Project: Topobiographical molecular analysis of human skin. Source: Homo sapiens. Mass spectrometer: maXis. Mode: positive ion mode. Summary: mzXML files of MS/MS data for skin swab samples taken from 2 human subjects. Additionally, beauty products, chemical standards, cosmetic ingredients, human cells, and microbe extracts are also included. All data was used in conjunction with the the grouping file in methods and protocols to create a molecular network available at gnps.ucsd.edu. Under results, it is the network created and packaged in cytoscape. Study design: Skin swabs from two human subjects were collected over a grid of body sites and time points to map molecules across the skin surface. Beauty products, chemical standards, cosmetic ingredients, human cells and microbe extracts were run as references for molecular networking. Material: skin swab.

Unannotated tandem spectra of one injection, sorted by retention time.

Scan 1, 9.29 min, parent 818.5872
117.0906:5 121.1018:4 125.1287:3 133.0850:20 137.1327:3 166.0905:3 177.1125:6 247.2426:5 265.2535:6 309.2787:77 310.2822:19 311.2875:4 353.3020:4 393.2079:4 656.9519:4 657.4349:5 799.0853:3 815.5916:100 815.8534:4 816.0989:62 816.5988:77 818.5814:35

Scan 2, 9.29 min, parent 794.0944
133.0861:13 149.1319:6 177.1105:7 181.1579:4 205.1960:3 247.2410:9 265.2522:4 291.2710:3 309.2798:100 310.2827:21 634.9305:4 635.4462:4 794.0850:85

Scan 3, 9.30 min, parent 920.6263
227.2011:8 255.2323:11 299.9231:8 309.2779:6 311.2937:9 319.9370:7 341.9356:9 399.2964:5 451.9549:10 453.9459:6 506.2670:6 565.9617:11 675.9778:6 677.9800:29 678.9464:7 789.9876:22 807.9991:7 820.5312:5 841.9053:5 842.5471:7 917.5117:6 920.6133:100

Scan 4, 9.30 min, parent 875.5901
102.0537:4 121.0986:5 131.0893:4 227.1983:13 239.1485:5 307.2256:4 309.2787:9 311.2979:4 313.1888:4 392.9456:4 525.2888:4 648.8860:4 659.4576:5 716.5213:5 793.5790:5 794.0833:4 796.5584:6 797.0528:6 797.5668:4 799.0499:5 799.5363:5 875.5827:100

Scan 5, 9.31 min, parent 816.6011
177.1109:14 178.1714:9 227.2025:15 228.2046:14 247.2413:12 255.2315:20 258.2463:13 283.2642:16 309.2790:100 310.2841:13 311.2914:10 587.3795:16 615.4094:36 616.4059:17 656.9478:36 657.4474:33 657.9557:17 659.4280:45 812.6439:24 813.6283:26 814.5948:14 814.6581:12

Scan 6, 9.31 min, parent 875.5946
107.0707:3 111.1198:4 131.0801:3 227.1982:8 240.1528:3 253.2198:3 255.2303:4 309.2786:6 311.2945:4 358.2724:3 420.2950:4 566.3791:4 591.5402:3 648.4128:3 685.3982:3 796.0608:8 798.5291:4 821.8864:3 865.9387:5 873.5610:4 873.6401:5 875.5847:100

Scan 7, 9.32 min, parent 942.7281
133.0849:9 171.1379:8 199.1689:15 227.2006:85 228.2032:13 253.2188:3 255.2321:100 256.2359:12 283.2632:10 311.2945:14 859.6153:14 860.6147:3 925.6787:14 926.6866:6 940.7023:10

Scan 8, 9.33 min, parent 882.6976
146.0886:4 195.1201:8 227.2007:43 228.2019:12 239.1460:4 255.2315:42 256.2362:11 283.1709:5 283.2602:7 284.2650:5 309.2826:8 310.2841:5 505.3764:4 634.9423:4 656.9413:6 678.9740:4 815.5837:7 816.5859:7 870.5896:4 878.5838:9 879.5946:5 882.6862:100

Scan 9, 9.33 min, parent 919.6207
175.9887:4 199.1688:4 227.2041:6 299.9747:4 309.2784:10 311.2914:5 319.9267:4 321.9317:6 380.9391:4 433.9386:7 545.9524:6 565.9685:5 647.4221:4 677.9746:10 754.5027:4 777.0204:5 789.9981:7 815.6168:4 859.5931:4 859.6154:4 917.5685:4 919.6102:100

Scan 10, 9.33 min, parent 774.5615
111.0799:3 133.0869:8 199.1716:3 247.2423:3 265.2517:6 309.2783:61 310.2793:16 311.2898:4 612.9258:4 740.4682:3 745.4153:4 754.0563:3 763.5533:4 765.5283:3 770.5690:4 771.5658:100 772.0723:60 772.5686:43 774.5532:36

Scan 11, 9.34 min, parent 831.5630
186.0887:3 227.1990:6 255.2295:5 299.2314:4 309.2756:6 310.2733:7 311.2998:9 312.2917:4 327.1898:4 399.3474:4 604.3694:3 701.1752:3 749.5442:4 752.5318:4 756.0162:4 764.0074:4 774.8218:3 813.5910:4 827.9615:4 829.0373:4 829.6861:4 831.5624:100

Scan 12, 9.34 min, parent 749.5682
124.0834:4 133.0856:9 135.1170:4 137.1342:3 177.1139:5 221.1431:3 227.1969:4 247.2419:4 255.2280:3 265.2526:8 309.2793:87 310.2803:19 311.2939:4 590.9155:16 591.9025:4 701.3926:3 732.0308:6 732.5363:3 741.0460:8 741.5411:7 742.5450:3 749.5587:100

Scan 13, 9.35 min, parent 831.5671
113.0944:2 188.1040:2 227.1983:4 232.1607:2 247.2102:2 309.2796:3 310.2777:3 472.8918:2 531.4398:2 583.4161:2 634.9432:2 744.6083:2 749.5533:4 750.0509:3 752.0240:2 754.5068:4 755.0270:6 777.5591:2 821.5849:3 829.0213:2 829.6158:3 831.5573:100

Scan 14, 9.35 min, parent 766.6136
177.1143:3 199.1709:3 227.2001:100 228.2037:24 255.2320:96 256.2351:19 283.2661:7 309.2764:12 310.2855:6 345.2581:4 359.2791:5 373.2916:3 543.3646:3 604.9238:5 605.4166:4 613.4202:4 749.5811:20 750.5789:7 763.5175:6 763.9975:4 764.0828:5 766.6052:60

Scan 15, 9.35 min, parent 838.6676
133.0865:15 151.0964:7 189.1141:12 195.1207:14 227.2009:89 228.2056:10 239.1452:15 255.2320:100 256.2356:19 283.2646:15 309.2786:18 310.2843:11 327.1982:7 613.4074:7 634.9429:8 754.0649:8 754.5155:7 755.0131:9 771.5624:8 834.5602:8 835.5566:12 838.6590:96

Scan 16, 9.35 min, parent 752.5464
113.0606:4 133.0863:8 177.1133:6 247.2456:7 256.2386:4 265.2538:10 309.2795:100 310.2808:12 311.2819:5 353.3051:4 590.9085:10 591.4143:10 604.8649:4 741.0457:5 741.5463:4 742.0421:4 743.5256:4 749.0493:4 749.5571:81 750.0607:61 750.5621:54 752.5378:41

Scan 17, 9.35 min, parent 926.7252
172.1377:9 199.1717:46 200.1758:11 227.1989:37 239.1484:9 255.2369:16 309.2788:49 310.2825:13 321.9420:9 757.5980:9 790.0214:8 852.5529:9 859.6104:55 860.6193:28 881.6469:11 922.0127:13 923.0248:16 923.6080:9 924.0201:13 924.6938:37 924.9464:15 926.7139:100

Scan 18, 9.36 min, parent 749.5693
87.0447:7 133.0844:8 199.1635:11 224.2471:7 227.1982:25 228.2064:10 247.2409:8 248.2490:8 255.2325:32 256.2351:11 257.2409:7 265.2502:16 309.2795:78 310.2812:41 311.2890:13 353.2178:7 591.9165:14 592.4015:7 613.4165:8 690.1797:8 741.0499:8 749.5620:100

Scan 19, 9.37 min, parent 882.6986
133.0859:4 195.0548:3 199.1695:13 200.1740:4 227.1984:20 228.2075:7 255.2328:20 283.1723:3 283.2611:9 309.2787:16 310.2805:8 355.3059:4 815.5870:24 816.5933:8 837.6249:4 838.6229:6 863.6516:3 864.6604:4 878.6010:4 879.5920:7 880.6669:14 882.6876:100

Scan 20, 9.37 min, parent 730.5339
133.0855:18 139.1092:5 166.0912:5 177.1127:6 247.2408:5 265.2511:9 309.2803:100 310.2818:38 311.2912:5 568.8994:14 569.4014:7 569.9025:10 571.3796:7 571.8797:6 582.8975:5 710.5291:7 719.0313:9 719.5291:5 727.5419:87 728.0472:70 728.5464:65 730.5238:55

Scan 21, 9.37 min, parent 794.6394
109.1032:5 133.0863:12 177.1081:6 195.1226:20 199.1705:9 227.2003:59 228.1999:16 229.2073:5 239.1481:13 240.1549:6 255.2319:100 256.2361:19 257.2357:6 283.1755:8 283.2608:8 309.2805:20 327.1985:5 461.3563:6 543.3840:9 749.5887:5 750.5878:6 794.6373:60

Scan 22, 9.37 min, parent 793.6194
133.0862:8 145.0854:8 195.1252:14 199.1703:6 227.2007:100 228.2034:10 239.1477:17 255.2311:96 256.2386:14 283.1780:15 283.2663:14 284.2661:5 309.2803:11 310.2800:5 327.2019:9 355.2815:5 461.3571:6 543.3766:5 546.8859:5 593.8832:5 789.5314:5 791.5459:5

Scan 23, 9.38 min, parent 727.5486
121.1096:11 133.0868:37 135.1156:11 177.1133:27 188.1041:12 219.1174:11 227.1985:13 228.2005:32 247.2421:12 256.2339:17 266.2568:13 283.2642:16 309.2361:11 309.2784:100 310.2834:43 568.8959:32 569.8960:15 719.0306:13 719.5253:17 723.5791:16 724.5922:12 725.5753:12

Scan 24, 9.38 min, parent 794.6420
133.0878:8 177.1091:4 189.1132:4 195.1205:6 199.1671:4 227.2012:66 228.2049:15 239.1473:11 255.2316:66 256.2341:13 283.1767:7 309.2781:18 310.2818:6 311.2910:4 568.8991:8 571.3662:4 590.9164:12 591.4106:5 593.4008:4 749.5714:7 750.5743:4 794.6346:100

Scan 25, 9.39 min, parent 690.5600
95.0871:8 119.0898:9 146.0937:8 171.1355:37 173.1494:8 235.2122:8 268.1254:9 276.1573:8 309.2774:100 310.2831:20 311.2874:15 335.2847:11 371.3175:16 372.3212:24 389.3295:17 523.3496:9 527.8575:9 535.3476:9 581.3582:9 687.5103:9 688.4660:21 690.5524:84

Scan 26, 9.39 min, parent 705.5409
133.0850:13 177.1112:9 227.1956:11 247.2416:6 255.2351:7 265.2540:14 309.2790:100 310.2819:23 353.3040:5 546.8906:17 547.3875:9 549.3693:10 560.3568:7 688.0255:7 688.5083:7 690.4815:6 697.0212:13 697.5180:11 698.0134:5 698.5281:7 699.9820:6 705.5339:87

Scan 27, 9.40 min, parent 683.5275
133.0857:12 135.1161:8 167.1440:9 177.1127:10 247.2405:12 265.1713:8 265.2520:16 266.2578:6 283.2617:14 309.2791:100 310.2817:21 524.8726:26 525.3760:31 525.8763:11 527.3496:12 527.8532:7 666.0013:17 666.5055:6 667.0019:8 676.0157:11 680.5603:7 683.5179:48

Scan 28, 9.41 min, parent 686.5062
109.1019:12 125.0933:10 149.1324:10 227.2016:10 265.2507:14 283.2637:25 309.2796:100 310.2825:44 524.8712:76 525.3757:23 525.8726:21 527.3514:25 527.8470:11 528.3568:9 665.9984:25 668.4834:10 675.5071:15 677.4864:10 683.5172:65 684.0200:62 684.5210:42 686.4985:51

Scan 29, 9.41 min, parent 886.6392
147.1145:5 195.1189:11 199.1709:5 227.2007:8 271.2174:5 309.2875:14 334.2700:5 603.3715:6 604.3826:5 713.4888:6 714.4894:9 815.5828:7 816.5955:13 838.6343:10 867.5522:5 882.6919:11 882.8186:5 883.6924:29 884.5984:5 884.6889:12 885.1239:7 886.6285:100

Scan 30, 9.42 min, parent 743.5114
89.0557:4 133.0870:4 186.1268:6 195.1230:3 215.1593:3 227.1997:3 302.7050:4 310.2821:4 327.2046:4 368.3334:4 373.2951:4 418.2638:4 508.8512:4 550.3597:4 589.3134:4 666.9529:4 703.4626:4 709.4445:4 720.8381:4 729.5596:3 740.9831:4 743.5086:100
